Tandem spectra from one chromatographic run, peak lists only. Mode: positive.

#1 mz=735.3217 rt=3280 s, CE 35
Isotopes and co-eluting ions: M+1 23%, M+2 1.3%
717.382	100
716.524	30
439.279	29
699.375	23
457.287	16
277.259	10
659.497	8
475.370	6
456.659	6
641.449	4
698.483	4
259.199	4
438.428	4
623.438	3
233.064	3
216.974	3
681.338	2

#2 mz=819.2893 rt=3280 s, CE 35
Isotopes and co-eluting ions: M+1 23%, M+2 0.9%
803.352	100
802.323	48
690.256	44
691.306	30
672.373	24
673.382	24
689.406	12
614.254	7
671.557	4
654.310	4
615.394	4
785.467	4
744.315	3
655.370	3
596.213	3
613.372	2

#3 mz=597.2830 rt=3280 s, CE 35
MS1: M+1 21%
537.451	100
489.382	97
507.434	55
579.467	47
536.815	9
506.830	7
467.414	6
578.813	5
519.430	4
471.334	3

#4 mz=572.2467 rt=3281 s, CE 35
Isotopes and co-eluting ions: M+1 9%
389.314	100
391.292	72
390.303	56
553.319	9
392.371	9
495.233	3
513.315	3
371.374	2

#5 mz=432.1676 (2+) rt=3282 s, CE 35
367.083	100
358.112	54
394.095	22
587.303	17
423.334	13
293.082	13
329.122	11
603.343	9
315.153	9
553.270	9
585.347	8
130.963	6
277.202	6
147.057	6
311.152	5
181.057	5
335.276	5
422.537	5
302.211	3
586.493	3
552.607	3
162.971	3
602.464	3
733.292	2
320.196	2
367.894	2
455.292	2

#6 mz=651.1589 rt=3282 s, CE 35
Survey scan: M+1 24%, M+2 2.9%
271.155	100
519.129	70
565.171	7
433.095	5
475.215	3

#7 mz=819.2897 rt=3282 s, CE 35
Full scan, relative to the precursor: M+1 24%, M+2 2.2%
803.388	100
802.456	54
690.284	39
691.327	26
673.372	19
672.373	17
689.344	9
785.408	4
614.250	3
655.315	3
654.255	3
671.394	3
615.266	3
596.367	3
744.353	2
597.311	2

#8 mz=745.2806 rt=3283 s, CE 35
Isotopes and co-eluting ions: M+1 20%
727.320	100
709.392	47
579.425	36
597.321	34
726.470	27
615.305	12
708.326	8
596.486	7
417.309	6
651.453	6
669.392	5
389.313	4
493.194	4
633.452	3
449.354	3
578.290	3
271.197	3
614.375	3
475.347	2
435.308	2
668.247	2

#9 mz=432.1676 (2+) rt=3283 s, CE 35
367.263	100
358.178	52
394.304	24
423.275	18
587.298	15
293.261	11
358.805	9
315.316	9
329.266	9
553.326	8
603.363	7
277.242	7
146.995	6
585.309	6
130.949	6
311.110	5
181.103	4
335.237	3
302.187	3
588.299	3
162.956	2
586.344	2
604.394	2
733.351	2
554.318	2

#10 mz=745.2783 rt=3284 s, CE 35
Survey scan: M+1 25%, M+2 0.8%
727.262	100
709.425	55
579.326	42
597.356	42
726.389	24
708.564	13
615.353	9
651.433	9
578.576	7
596.460	7
417.377	6
633.358	5
614.492	5
449.256	4
493.340	4
669.407	4
399.271	4
691.362	3
389.305	3
271.217	3
433.245	2
475.323	2

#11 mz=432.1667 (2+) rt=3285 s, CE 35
367.167	100
358.157	63
394.227	27
423.290	19
367.801	17
587.295	15
293.263	15
358.798	12
329.298	11
553.210	10
315.229	9
603.228	9
585.263	7
131.027	7
146.936	7
277.207	6
311.200	6
181.059	5
586.529	5
588.320	4
335.135	3
457.357	3
302.301	3
163.064	2
733.450	2
320.230	2

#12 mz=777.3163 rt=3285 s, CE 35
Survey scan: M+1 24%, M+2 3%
759.305	100
758.424	36
741.404	20
740.401	8
629.360	7
745.316	6
611.347	6
647.322	3
614.304	3
646.331	3
628.276	2
615.159	2
744.302	2
722.648	2

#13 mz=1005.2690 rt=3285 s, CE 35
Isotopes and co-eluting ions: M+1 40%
975.273	100
519.280	16
987.278	12

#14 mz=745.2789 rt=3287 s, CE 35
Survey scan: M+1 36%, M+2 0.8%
727.288	100
709.361	56
579.285	52
597.319	36
726.370	23
708.462	10
651.367	7
615.306	7
596.496	6
633.251	5
493.212	5
417.286	5
449.332	5
669.357	4
399.374	4
475.345	4
691.370	3
614.406	3

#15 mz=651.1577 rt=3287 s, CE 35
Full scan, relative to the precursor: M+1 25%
271.094	100
519.158	65
565.058	5
433.157	5
475.234	3
403.255	3

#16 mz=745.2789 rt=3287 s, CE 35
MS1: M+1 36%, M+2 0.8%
727.277	100
709.332	51
579.372	36
597.317	31
615.363	7
651.364	6
633.335	4
728.276	4
417.361	4
493.398	3
669.364	3
449.258	3
399.352	3
475.352	2
691.369	2
277.130	2

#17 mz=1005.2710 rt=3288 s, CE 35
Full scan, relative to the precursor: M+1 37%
975.166	100
519.162	14
987.342	6
986.608	3
702.960	3
651.347	2

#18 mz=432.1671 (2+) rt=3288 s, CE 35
367.234	100
358.135	46
394.223	21
423.204	15
587.338	11
358.767	10
329.283	10
293.291	8
553.250	7
603.356	6
311.175	6
585.284	6
315.164	6
277.265	5
146.966	5
130.998	5
181.015	4
586.571	3
588.365	3
335.087	3
320.196	2
163.067	2

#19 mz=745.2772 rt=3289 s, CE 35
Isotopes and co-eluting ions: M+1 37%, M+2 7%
727.227	100
709.363	52
579.381	40
597.344	32
651.356	6
615.236	6
417.420	4
493.290	4
633.357	4
669.345	3
449.302	3
399.344	3
691.365	3
728.260	2
475.415	2

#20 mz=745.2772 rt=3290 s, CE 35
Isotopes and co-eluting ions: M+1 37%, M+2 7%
728.299	100
710.329	47
580.369	27
598.355	25
729.377	13
579.508	9
652.296	7
711.466	7
597.375	5
581.436	5
616.262	5
634.274	4
599.344	4
494.262	3
670.271	3
418.370	3
450.290	2
692.415	2

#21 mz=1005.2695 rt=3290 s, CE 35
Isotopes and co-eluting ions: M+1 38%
975.233	100
519.146	11
987.288	7
703.205	2

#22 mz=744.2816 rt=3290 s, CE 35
726.280	100
708.405	53
578.272	36
725.505	31
596.318	31
707.777	16
579.384	14
597.356	11
595.319	9
613.297	8
614.242	6
650.216	5
417.312	4
449.273	4
493.266	3
668.364	3
690.476	3
475.364	3
667.367	3
399.298	2
632.328	2
651.383	2
433.403	2
615.367	2

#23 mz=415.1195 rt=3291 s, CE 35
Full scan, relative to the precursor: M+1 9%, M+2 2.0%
397.029	100
379.204	16
369.182	12
207.039	8
208.999	5
241.075	5
265.223	3
191.000	2
329.301	2

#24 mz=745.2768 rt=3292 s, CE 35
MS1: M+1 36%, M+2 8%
727.210	100
709.344	52
579.372	40
597.314	31
651.320	7
615.251	6
633.326	4
728.267	4
493.345	3
449.258	3
417.271	3
669.408	3
399.403	3
691.368	3
475.331	2
277.184	2

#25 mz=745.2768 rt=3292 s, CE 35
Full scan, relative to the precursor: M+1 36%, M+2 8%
728.273	100
710.307	50
580.358	32
598.354	25
729.243	6
579.421	6
652.377	6
616.288	5
597.322	4
634.305	3
670.326	3
494.353	3
711.410	3
692.462	3
581.375	2
418.351	2

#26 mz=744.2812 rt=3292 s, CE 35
726.287	100
708.333	56
578.300	40
596.346	30
725.398	23
579.370	18
597.325	11
707.562	9
595.318	9
614.256	7
613.326	6
449.252	5
650.382	5
417.339	5
399.337	4
668.427	4
632.262	3
667.470	3
493.357	3
433.266	3
690.497	2
276.158	2
492.330	2
651.439	2
615.188	2

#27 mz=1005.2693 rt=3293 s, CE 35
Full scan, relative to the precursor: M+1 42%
975.184	100
976.128	56
519.189	21
987.120	8
520.259	6
988.169	4
703.132	2

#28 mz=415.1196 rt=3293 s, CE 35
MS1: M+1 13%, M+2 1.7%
397.047	100
379.124	20
369.142	9
207.118	5
209.047	4
241.020	4
265.123	2

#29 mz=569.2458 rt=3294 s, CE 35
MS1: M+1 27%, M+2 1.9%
389.256	100
551.340	4
390.291	2

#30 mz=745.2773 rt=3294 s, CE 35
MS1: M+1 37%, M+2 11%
728.251	100
710.269	50
580.339	34
598.334	25
729.283	8
579.343	6
597.436	6
652.418	5
616.281	4
711.327	4
634.389	3
450.286	3
581.369	3
670.309	3
494.358	3
599.329	2

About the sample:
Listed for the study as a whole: Petroselinum crispum, blank sample
MS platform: LTQ-FT (Thermo Fisher Scientific)
Sample: treatment: cultivation shelf grown, 15N labeled; cultivar: Paramount; organism: Petroselinum crispum
Project: LC-MS analysis of parsley
